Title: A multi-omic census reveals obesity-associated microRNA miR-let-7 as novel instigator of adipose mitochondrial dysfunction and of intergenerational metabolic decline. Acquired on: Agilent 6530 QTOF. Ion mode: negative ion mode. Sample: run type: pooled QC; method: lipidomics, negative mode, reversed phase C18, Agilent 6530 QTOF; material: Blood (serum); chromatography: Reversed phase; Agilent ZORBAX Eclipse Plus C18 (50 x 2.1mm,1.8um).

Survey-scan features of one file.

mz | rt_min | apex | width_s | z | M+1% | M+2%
337.228 | 8.49 | 1.4e3 | 23 | - | - | -
219.006 | 8.50 | 1.6e3 | 10 | - | - | -
307.026 | 8.50 | 1.3e3 | 8 | - | - | -
301.008 | 8.51 | 1.3e3 | 20 | - | - | -
160.976 | 8.51 | 1.5e3 | 4 | - | - | -
225.011 | 8.51 | 1.3e3 | 4 | - | - | -
713.633 | 8.52 | 2.1e3 | 8 | - | - | -
240.978 | 8.52 | 1.3e3 | 20 | - | - | -
155.001 | 8.53 | 2.3e3 | 10 | - | - | -
415.306 | 8.53 | 1.5e3 | 178 | - | - | -
101.003 | 8.54 | 1.8e3 | 5 | - | - | -
684.977 | 8.54 | 1.3e3 | 47 | - | - | -
223.140 | 8.55 | 2.4e3 | 13 | - | - | -
181.072 | 8.55 | 1.3e3 | 11 | - | - | -
138.021 | 8.55 | 1.2e3 | 4 | - | - | -
283.032 | 8.56 | 2.6e3 | 37 | - | - | -
366.996 | 8.56 | 1.4e3 | 7 | - | - | -
311.167 | 8.56 | 1.2e3 | 5 | - | - | -
487.304 | 8.56 | 1.1e3 | 25 | - | - | -
421.157 | 8.57 | 1.7e3 | 26 | - | - | -
305.216 | 8.58 | 2.4e3 | 19 | - | - | -
253.031 | 8.58 | 1.7e3 | 10 | - | - | -
401.135 | 8.59 | 1.5e3 | 23 | - | - | -
340.127 | 8.60 | 1.5e3 | 23 | - | - | -
983.012 | 8.61 | 1.5e3 | 4 | - | - | -
356.969 | 8.61 | 1.4e3 | 8 | - | - | -
283.034 | 8.61 | 2.3e3 | 9 | 1 | 26 | -
100.999 | 8.61 | 2.0e3 | 6 | - | - | -
155.001 | 8.62 | 2.3e3 | 18 | - | - | -
1040.811 | 8.63 | 1.2e3 | 8 | 1 | 74 | -
269.091 | 8.64 | 1.8e3 | 9 | - | - | -
430.155 | 8.64 | 1.3e3 | 29 | - | - | -
98.941 | 8.65 | 1.4e3 | 56 | - | - | -
605.004 | 8.65 | 1.3e3 | 21 | - | - | -
833.009 | 8.65 | 1.1e3 | 78 | - | - | -
277.184 | 8.66 | 1.8e3 | 35 | - | - | -
340.124 | 8.66 | 1.5e3 | 15 | - | - | -
202.032 | 8.66 | 1.4e3 | 5 | - | - | -
134.047 | 8.66 | 1.2e3 | 57 | - | - | -
238.998 | 8.66 | 1.2e3 | 11 | - | - | -
159.076 | 8.66 | 1.7e3 | 5 | - | - | -
485.007 | 8.66 | 1.6e3 | 15 | - | - | -
225.012 | 8.66 | 1.5e3 | 2 | - | - | -
311.169 | 8.66 | 1.3e3 | 16 | - | - | -
750.693 | 8.66 | 1.2e3 | 9 | 1 | 52 | -
649.011 | 8.67 | 1.2e3 | 38 | - | - | -
422.132 | 8.68 | 2.8e3 | 51 | - | - | -
692.655 | 8.68 | 2.0e3 | 12 | - | - | -
567.012 | 8.68 | 1.6e3 | 20 | - | - | -
181.069 | 8.68 | 1.1e3 | 9 | - | - | -
686.618 | 8.69 | 2.1e3 | 6 | 1 | 50 | -
294.180 | 8.69 | 1.1e3 | 12 | - | - | -
698.619 | 8.70 | 1.3e3 | 4 | - | - | -
423.137 | 8.71 | 1.4e3 | 24 | - | - | -
146.970 | 8.71 | 1.6e3 | 15 | - | - | -
628.020 | 8.71 | 1.5e3 | 45 | - | - | -
299.146 | 8.71 | 1.3e3 | 3 | - | - | -
1016.808 | 8.71 | 1.2e3 | 13 | 1 | 79 | -
744.998 | 8.71 | 1.1e3 | 7 | - | - | -
695.675 | 8.71 | 1.1e3 | 3 | - | - | -
722.665 | 8.72 | 3.3e3 | 13 | 1 | 53 | -
725.676 | 8.72 | 2.0e3 | 4 | - | - | -
780.706 | 8.72 | 1.9e3 | 11 | - | - | -
730.644 | 8.72 | 1.4e3 | 10 | 1 | 64 | -
223.140 | 8.73 | 2.5e3 | 3 | - | - | -
225.022 | 8.73 | 1.4e3 | 2 | - | - | -
159.111 | 8.73 | 1.1e3 | 24 | - | - | -
217.122 | 8.74 | 2.6e3 | 7 | - | - | -
694.667 | 8.74 | 2.4e3 | 10 | - | - | -
219.006 | 8.74 | 1.8e3 | 25 | - | - | -
203.026 | 8.74 | 1.6e3 | 23 | - | - | -
754.691 | 8.75 | 3.2e3 | 9 | 1 | 54 | -
101.005 | 8.76 | 2.1e3 | 6 | - | - | -
305.219 | 8.76 | 2.1e3 | 3 | - | - | -
808.666 | 8.76 | 1.5e3 | 11 | 1 | 63 | -
130.944 | 8.76 | 1.5e3 | 56 | - | - | -
138.022 | 8.76 | 1.2e3 | 23 | - | - | -
757.668 | 8.76 | 1.1e3 | 12 | - | - | -
305.164 | 8.77 | 1.7e3 | 4 | - | - | -
482.151 | 8.77 | 1.4e3 | 64 | - | - | -
307.026 | 8.77 | 1.1e3 | 10 | - | - | -
356.969 | 8.77 | 1.1e3 | 5 | - | - | -
269.087 | 8.79 | 1.9e3 | 7 | - | - | -
499.170 | 8.80 | 1.4e3 | 91 | - | - | -
159.075 | 8.80 | 1.9e3 | 6 | - | - | -
365.033 | 8.80 | 1.8e3 | 8 | - | - | -
240.980 | 8.80 | 1.4e3 | 15 | - | - | -
197.964 | 8.80 | 1.3e3 | 39 | - | - | -
777.008 | 8.80 | 1.3e3 | 49 | - | - | -
438.968 | 8.80 | 1.3e3 | 50 | - | - | -
698.625 | 8.80 | 1.1e3 | 13 | 1 | 43 | -
382.011 | 8.81 | 2.2e3 | 6 | - | - | -
253.033 | 8.81 | 1.7e3 | 14 | - | - | -
337.232 | 8.81 | 1.4e3 | 18 | - | - | -
301.006 | 8.82 | 1.3e3 | 2 | - | - | -
223.141 | 8.83 | 2.8e3 | 3 | - | - | -
321.004 | 8.83 | 2.0e3 | 13 | - | - | -
366.999 | 8.84 | 1.4e3 | 10 | - | - | -
142.116 | 8.84 | 1.1e3 | 9 | - | - | -
520.966 | 8.85 | 1.3e3 | 5 | - | - | -
376.104 | 8.86 | 1.9e3 | 4 | - | - | -
269.091 | 8.86 | 1.8e3 | 9 | - | - | -
423.131 | 8.86 | 1.3e3 | 16 | - | - | -
269.247 | 8.86 | 1.1e3 | 4 | - | - | -
302.999 | 8.86 | 1.1e3 | 8 | - | - | -
101.002 | 8.87 | 2.3e3 | 10 | - | - | -
277.184 | 8.87 | 1.6e3 | 12 | - | - | -
389.025 | 8.87 | 1.2e3 | 15 | - | - | -
303.003 | 8.87 | 1.1e3 | 17 | - | - | -
240.976 | 8.88 | 1.2e3 | 4 | - | - | -
305.164 | 8.90 | 1.9e3 | 8 | - | - | -
234.979 | 8.90 | 1.5e3 | 5 | - | - | -
367.001 | 8.90 | 1.3e3 | 4 | - | - | -
397.226 | 8.91 | 1.4e3 | 62 | - | - | -
383.176 | 8.91 | 1.1e3 | 17 | - | - | -
421.158 | 8.92 | 1.7e3 | 20 | - | - | -
195.085 | 8.92 | 1.3e3 | 7 | - | - | -
365.030 | 8.93 | 1.7e3 | 9 | - | - | -
454.118 | 8.93 | 1.6e3 | 72 | - | - | -
478.989 | 8.93 | 1.4e3 | 80 | - | - | -
337.226 | 8.93 | 1.3e3 | 4 | - | - | -
239.000 | 8.94 | 1.2e3 | 3 | - | - | -
240.095 | 8.95 | 1.5e3 | 26 | - | - | -
234.976 | 8.95 | 1.4e3 | 58 | - | - | -
605.000 | 8.95 | 1.2e3 | 21 | - | - | -
223.141 | 8.95 | 2.5e3 | 2 | - | - | -
409.310 | 8.95 | 1.6e3 | 84 | - | - | -
202.032 | 8.95 | 1.2e3 | 17 | - | - | -
356.965 | 8.95 | 1.1e3 | 23 | - | - | -
852.689 | 8.96 | 1.2e3 | 9 | 1 | 69 | -
401.136 | 8.96 | 1.2e3 | 11 | - | - | -
708.674 | 8.98 | 1.4e3 | 16 | - | - | -
155.004 | 8.99 | 2.6e3 | 16 | - | - | -
142.118 | 8.99 | 1.1e3 | 4 | - | - | -
240.981 | 9.00 | 1.3e3 | 5 | - | - | -
687.002 | 9.00 | 1.2e3 | 17 | - | - | -
456.996 | 9.00 | 2.9e3 | 122 | - | - | -
100.999 | 9.00 | 2.0e3 | 6 | - | - | -
101.018 | 9.00 | 1.6e3 | 5 | - | - | -
150.999 | 9.00 | 1.5e3 | 123 | - | - | -
520.969 | 9.01 | 1.4e3 | 10 | - | - | -
364.976 | 9.01 | 1.1e3 | 24 | - | - | -
768.706 | 9.02 | 1.4e3 | 13 | - | - | -
209.005 | 9.03 | 2.6e3 | 142 | - | - | -
146.969 | 9.03 | 1.6e3 | 12 | - | - | -
397.228 | 9.03 | 1.5e3 | 14 | - | - | -
288.012 | 9.03 | 1.4e3 | 3 | - | - | -
611.310 | 9.04 | 1.4e3 | 52 | - | - | -
505.496 | 9.05 | 1.3e3 | 8 | 1 | 45 | -
198.974 | 9.05 | 1.1e3 | 6 | - | - | -
240.098 | 9.05 | 1.1e3 | 6 | - | - | -
101.003 | 9.05 | 2.2e3 | 5 | - | - | -
202.029 | 9.05 | 1.6e3 | 13 | - | - | -
160.059 | 9.05 | 1.3e3 | 29 | - | - | -
239.000 | 9.05 | 1.2e3 | 5 | - | - | -
274.964 | 9.05 | 1.1e3 | 40 | - | - | -
159.109 | 9.05 | 1.1e3 | 7 | - | - | -
383.171 | 9.06 | 1.3e3 | 7 | - | - | -
242.065 | 9.06 | 1.1e3 | 9 | - | - | -
593.019 | 9.06 | 1.1e3 | 53 | - | - | -
341.111 | 9.07 | 2.2e3 | 48 | - | - | -
447.032 | 9.07 | 1.7e3 | 32 | - | - | -
225.012 | 9.07 | 1.6e3 | 6 | - | - | -
471.021 | 9.07 | 1.1e3 | 8 | - | - | -
220.999 | 9.08 | 1.9e3 | 18 | - | - | -
297.083 | 9.09 | 1.6e3 | 46 | - | - | -
301.007 | 9.09 | 1.3e3 | 23 | - | - | -
421.156 | 9.09 | 1.8e3 | 77 | - | - | -
203.027 | 9.09 | 1.8e3 | 21 | - | - | -
504.999 | 9.09 | 1.7e3 | 89 | - | - | -
695.005 | 9.10 | 2.1e3 | 144 | - | - | -
277.184 | 9.10 | 2.0e3 | 19 | - | - | -
736.681 | 9.10 | 1.3e3 | 12 | - | - | -
181.071 | 9.10 | 1.2e3 | 10 | - | - | -
690.995 | 9.11 | 1.3e3 | 67 | - | - | -
389.028 | 9.11 | 1.2e3 | 17 | - | - | -
113.072 | 9.12 | 2.8e3 | 38 | - | - | -
365.026 | 9.13 | 1.6e3 | 8 | - | - | -
240.979 | 9.13 | 1.6e3 | 31 | - | - | -
356.964 | 9.13 | 1.2e3 | 7 | - | - | -
159.077 | 9.14 | 1.8e3 | 7 | - | - | -
195.085 | 9.14 | 1.2e3 | 9 | - | - | -
138.021 | 9.14 | 1.3e3 | 15 | - | - | -
240.096 | 9.15 | 1.3e3 | 3 | - | - | -
303.001 | 9.15 | 1.3e3 | 7 | - | - | -
134.048 | 9.15 | 1.1e3 | 3 | - | - | -
358.998 | 9.16 | 2.4e3 | 99 | - | - | -
256.236 | 9.16 | 2.1e3 | 49 | - | - | -
219.005 | 9.16 | 1.6e3 | 6 | - | - | -
227.201 | 9.16 | 1.2e3 | 32 | - | - | -
321.002 | 9.17 | 2.3e3 | 22 | - | - | -
449.000 | 9.17 | 2.1e3 | 87 | - | - | -
253.031 | 9.17 | 2.1e3 | 37 | - | - | -
341.110 | 9.18 | 2.2e3 | 242 | - | - | -
423.140 | 9.18 | 1.4e3 | 9 | - | - | -
489.279 | 9.18 | 1.3e3 | 3 | 1 | 46 | -
225.996 | 9.18 | 1.2e3 | 18 | - | - | -
223.140 | 9.19 | 2.9e3 | 13 | - | - | -
155.002 | 9.19 | 2.5e3 | 5 | - | - | -
447.027 | 9.19 | 1.7e3 | 5 | 1 | 30 | -
531.006 | 9.19 | 1.7e3 | 3 | - | - | -
337.228 | 9.19 | 1.4e3 | 24 | - | - | -
499.029 | 9.19 | 1.2e3 | 13 | - | - | -
529.030 | 9.19 | 1.1e3 | 6 | - | - | -
520.969 | 9.19 | 1.2e3 | 3 | - | - | -
859.006 | 9.19 | 1.2e3 | 34 | - | - | -
430.158 | 9.19 | 1.1e3 | 36 | - | - | -
101.000 | 9.20 | 2.1e3 | 21 | - | - | -
307.026 | 9.20 | 1.5e3 | 42 | - | - | -
309.174 | 9.21 | 2.4e3 | 50 | - | - | -
356.966 | 9.21 | 1.4e3 | 19 | - | - | -
217.122 | 9.22 | 2.7e3 | 16 | - | - | -
752.711 | 9.23 | 2.6e3 | 8 | 1 | 55 | 30
253.035 | 9.23 | 1.3e3 | 4 | - | - | -
113.072 | 9.24 | 2.8e3 | 8 | - | - | -
423.129 | 9.24 | 1.4e3 | 19 | - | - | -
233.029 | 9.25 | 1.5e3 | 25 | - | - | -
1079.978 | 9.25 | 1.1e3 | 23 | - | - | -
782.722 | 9.26 | 2.7e3 | 10 | 1 | 62 | -
155.006 | 9.26 | 2.4e3 | 3 | - | - | -
826.995 | 9.26 | 1.2e3 | 7 | - | - | -
202.032 | 9.27 | 1.3e3 | 7 | - | - | -
722.700 | 9.28 | 2.2e3 | 9 | 1 | 60 | -
305.164 | 9.28 | 2.0e3 | 5 | - | - | -
720.685 | 9.28 | 1.1e3 | 9 | - | - | -
808.735 | 9.29 | 1.7e3 | 10 | 1 | 57 | -
221.000 | 9.29 | 1.6e3 | 15 | - | - | -
783.726 | 9.29 | 1.5e3 | 11 | - | - | -
758.677 | 9.29 | 1.2e3 | 11 | 1 | 71 | -
785.699 | 9.29 | 1.1e3 | 8 | - | - | -
159.076 | 9.29 | 1.8e3 | 6 | - | - | -
311.168 | 9.29 | 1.1e3 | 9 | - | - | -
234.977 | 9.32 | 1.4e3 | 21 | - | - | -
181.070 | 9.32 | 1.3e3 | 7 | - | - | -
174.002 | 9.33 | 2.2e3 | 152 | - | - | -
397.228 | 9.33 | 1.2e3 | 9 | - | - | -
374.993 | 9.34 | 3.3e3 | 316 | - | - | -
447.034 | 9.34 | 1.9e3 | 16 | - | - | -
441.000 | 9.34 | 1.8e3 | 59 | - | - | -
287.993 | 9.34 | 1.8e3 | 4 | - | - | -
374.022 | 9.34 | 1.1e3 | 10 | - | - | -
225.020 | 9.35 | 1.7e3 | 16 | - | - | -
520.966 | 9.35 | 1.7e3 | 11 | - | - | -
233.032 | 9.36 | 1.8e3 | 4 | - | - | -
240.096 | 9.36 | 1.2e3 | 3 | - | - | -
983.005 | 9.37 | 1.7e3 | 65 | - | - | -
179.057 | 9.37 | 1.6e3 | 28 | - | - | -
340.123 | 9.37 | 1.6e3 | 31 | - | - | -
101.018 | 9.37 | 1.6e3 | 5 | - | - | -
284.990 | 9.37 | 1.2e3 | 7 | - | - | -
731.015 | 9.38 | 1.3e3 | 30 | - | - | -
744.999 | 9.38 | 1.2e3 | 15 | - | - | -
217.122 | 9.38 | 2.7e3 | 17 | - | - | -
297.083 | 9.38 | 1.4e3 | 6 | - | - | -
531.002 | 9.39 | 1.8e3 | 27 | - | - | -
366.999 | 9.39 | 1.5e3 | 10 | - | - | -
240.100 | 9.39 | 1.4e3 | 2 | - | - | -
238.997 | 9.39 | 1.3e3 | 21 | - | - | -
202.037 | 9.39 | 1.3e3 | 6 | - | - | -
403.118 | 9.39 | 1.3e3 | 28 | - | - | -
511.017 | 9.39 | 1.2e3 | 15 | - | - | -
269.243 | 9.39 | 1.1e3 | 31 | - | - | -
203.027 | 9.40 | 1.6e3 | 26 | - | - | -
301.009 | 9.42 | 1.6e3 | 22 | - | - | -
409.310 | 9.42 | 1.4e3 | 22 | 1 | 41 | -
687.011 | 9.42 | 1.2e3 | 4 | - | - | -
520.909 | 9.43 | 1.5e3 | 4 | - | - | -
478.986 | 9.43 | 1.3e3 | 7 | - | - | -
383.171 | 9.43 | 1.2e3 | 12 | - | - | -
792.858 | 9.44 | 1.8e3 | 22 | - | - | -
766.982 | 9.44 | 1.2e3 | 79 | - | - | -
101.001 | 9.45 | 2.2e3 | 13 | - | - | -
233.029 | 9.45 | 2.1e3 | 16 | - | - | -
656.886 | 9.45 | 1.2e3 | 14 | - | - | -
274.964 | 9.46 | 1.1e3 | 20 | - | - | -
766.728 | 9.48 | 2.3e3 | 8 | 1 | 64 | -
195.082 | 9.48 | 1.1e3 | 4 | - | - | -
299.145 | 9.48 | 1.5e3 | 5 | - | - | -
423.131 | 9.48 | 1.4e3 | 8 | - | - | -
341.108 | 9.49 | 2.0e3 | 7 | - | - | -
511.349 | 9.49 | 1.6e3 | 103 | - | - | -
867.007 | 9.51 | 1.6e3 | 98 | - | - | -
297.085 | 9.51 | 1.5e3 | 7 | - | - | -
240.977 | 9.51 | 1.4e3 | 10 | - | - | -
736.712 | 9.51 | 1.3e3 | 10 | - | - | -
389.026 | 9.51 | 1.2e3 | 18 | - | - | -
234.976 | 9.52 | 1.4e3 | 12 | - | - | -
441.001 | 9.53 | 1.9e3 | 12 | - | - | -
307.028 | 9.53 | 1.5e3 | 7 | - | - | -
225.995 | 9.53 | 1.2e3 | 8 | - | - | -
284.990 | 9.53 | 1.2e3 | 3 | - | - | -
353.202 | 9.53 | 1.7e3 | 23 | - | - | -
796.738 | 9.53 | 1.6e3 | 9 | 1 | 62 | -
504.129 | 9.53 | 1.2e3 | 9 | - | - | -
383.175 | 9.53 | 1.2e3 | 5 | - | - | -
1037.001 | 9.54 | 1.5e3 | 71 | - | - | -
311.171 | 9.54 | 1.4e3 | 4 | - | - | -
684.978 | 9.54 | 1.4e3 | 76 | - | - | -
288.017 | 9.55 | 1.7e3 | 3 | - | - | -
581.025 | 9.55 | 1.3e3 | 2 | - | - | -
663.011 | 9.55 | 1.1e3 | 4 | - | - | -
113.072 | 9.56 | 2.6e3 | 4 | - | - | -
134.049 | 9.56 | 1.2e3 | 5 | - | - | -
197.963 | 9.57 | 1.7e3 | 34 | - | - | -
181.070 | 9.57 | 1.4e3 | 9 | - | - | -
381.228 | 9.58 | 1.3e3 | 11 | - | - | -
499.035 | 9.58 | 1.3e3 | 10 | - | - | -
192.959 | 9.58 | 1.2e3 | 65 | - | - | -
504.997 | 9.58 | 1.7e3 | 12 | - | - | -
219.007 | 9.58 | 1.5e3 | 21 | - | - | -
337.229 | 9.58 | 1.1e3 | 12 | - | - | -
225.019 | 9.59 | 1.7e3 | 7 | - | - | -
826.998 | 9.59 | 1.2e3 | 27 | - | - | -
464.138 | 9.59 | 1.2e3 | 10 | - | - | -
775.614 | 9.59 | 1.1e3 | 23 | - | - | -
731.006 | 9.59 | 1.1e3 | 12 | - | - | -
531.001 | 9.60 | 2.0e3 | 25 | - | - | -
449.004 | 9.60 | 2.0e3 | 6 | - | - | -
212.098 | 9.60 | 1.1e3 | 18 | - | - | -
160.057 | 9.61 | 1.1e3 | 11 | - | - | -
288.026 | 9.62 | 1.4e3 | 7 | - | - | -
352.212 | 9.62 | 1.4e3 | 49 | - | - | -
523.002 | 9.62 | 1.7e3 | 85 | - | - | -
478.991 | 9.62 | 1.6e3 | 42 | - | - | -
139.007 | 9.63 | 1.1e3 | 7 | - | - | -
155.005 | 9.65 | 3.0e3 | 7 | - | - | -
482.150 | 9.65 | 1.8e3 | 112 | - | - | -
297.082 | 9.65 | 1.5e3 | 12 | - | - | -
367.006 | 9.65 | 1.2e3 | 9 | - | - | -
381.166 | 9.65 | 1.1e3 | 4 | - | - | -
217.121 | 9.66 | 2.6e3 | 4 | - | - | -
423.133 | 9.66 | 1.4e3 | 34 | - | - | -
238.998 | 9.66 | 1.2e3 | 10 | - | - | -
138.019 | 9.66 | 1.2e3 | 19 | - | - | -
581.021 | 9.66 | 1.2e3 | 11 | - | - | -
240.979 | 9.67 | 1.3e3 | 9 | - | - | -
209.005 | 9.67 | 2.9e3 | 164 | - | - | -
219.005 | 9.67 | 1.8e3 | 20 | - | - | -
520.965 | 9.67 | 1.6e3 | 10 | - | - | -
745.003 | 9.67 | 1.1e3 | 5 | - | - | -
287.994 | 9.68 | 1.7e3 | 7 | - | - | -
240.096 | 9.68 | 1.5e3 | 34 | - | - | -
203.025 | 9.68 | 1.4e3 | 4 | - | - | -
160.060 | 9.69 | 1.3e3 | 15 | - | - | -
478.994 | 9.69 | 1.2e3 | 6 | - | - | -
226.979 | 9.69 | 1.1e3 | 6 | - | - | -
101.003 | 9.70 | 2.1e3 | 14 | - | - | -
397.227 | 9.71 | 1.2e3 | 37 | - | - | -
389.025 | 9.72 | 1.3e3 | 6 | - | - | -
139.004 | 9.72 | 1.2e3 | 15 | - | - | -
159.111 | 9.72 | 1.1e3 | 2 | - | - | -
225.018 | 9.72 | 1.7e3 | 5 | - | - | -
198.976 | 9.72 | 1.6e3 | 52 | - | - | -
253.032 | 9.73 | 1.9e3 | 19 | - | - | -
202.033 | 9.73 | 1.4e3 | 11 | - | - | -
383.173 | 9.73 | 1.4e3 | 19 | - | - | -
767.731 | 9.73 | 1.2e3 | 9 | - | - | -
181.072 | 9.74 | 1.1e3 | 6 | - | - | -
663.020 | 9.74 | 1.1e3 | 7 | - | - | -
113.072 | 9.75 | 2.7e3 | 11 | - | - | -
499.169 | 9.75 | 1.3e3 | 32 | - | - | -
146.973 | 9.75 | 1.2e3 | 17 | - | - | -
155.001 | 9.76 | 2.9e3 | 36 | - | - | -
150.999 | 9.76 | 1.5e3 | 74 | - | - | -
182.991 | 9.76 | 1.2e3 | 23 | - | - | -
766.727 | 9.77 | 2.4e3 | 9 | - | - | -
649.011 | 9.77 | 2.1e3 | 24 | - | - | -
750.731 | 9.77 | 1.8e3 | 10 | 1 | 69 | -
430.156 | 9.77 | 1.3e3 | 56 | - | - | -
142.115 | 9.77 | 1.3e3 | 6 | - | - | -
389.030 | 9.77 | 1.2e3 | 4 | - | - | -
786.707 | 9.77 | 1.1e3 | 7 | - | - | -
810.753 | 9.77 | 2.1e3 | 8 | 1 | 69 | -
353.204 | 9.77 | 1.8e3 | 16 | - | - | -
217.122 | 9.78 | 2.7e3 | 4 | - | - | -
240.980 | 9.78 | 1.6e3 | 26 | - | - | -
520.969 | 9.78 | 1.6e3 | 25 | - | - | -
367.006 | 9.78 | 1.3e3 | 2 | - | - | -
337.228 | 9.78 | 1.2e3 | 5 | - | - | -
226.979 | 9.78 | 1.1e3 | 21 | - | - | -
234.976 | 9.79 | 1.3e3 | 20 | - | - | -
159.076 | 9.80 | 1.9e3 | 8 | - | - | -
238.999 | 9.81 | 1.6e3 | 9 | - | - | -
363.249 | 9.82 | 1.1e3 | 32 | - | - | -
529.022 | 9.82 | 1.1e3 | 7 | - | - | -
384.999 | 9.82 | 1.2e3 | 19 | - | - | -
675.020 | 9.82 | 1.1e3 | 38 | - | - | -
101.018 | 9.83 | 1.5e3 | 5 | - | - | -
390.004 | 9.83 | 1.4e3 | 30 | - | - | -
366.998 | 9.84 | 1.5e3 | 2 | - | - | -
195.084 | 9.84 | 1.3e3 | 3 | - | - | -
301.008 | 9.84 | 1.3e3 | 10 | - | - | -
138.021 | 9.84 | 1.2e3 | 14 | - | - | -
656.885 | 9.84 | 1.1e3 | 36 | - | - | -
751.007 | 9.85 | 2.0e3 | 116 | - | - | -
389.027 | 9.85 | 1.4e3 | 4 | - | - | -
403.116 | 9.85 | 1.1e3 | 3 | - | - | -
686.999 | 9.85 | 1.1e3 | 8 | - | - | -
225.021 | 9.86 | 1.8e3 | 5 | - | - | -
353.204 | 9.86 | 1.7e3 | 38 | - | - | -
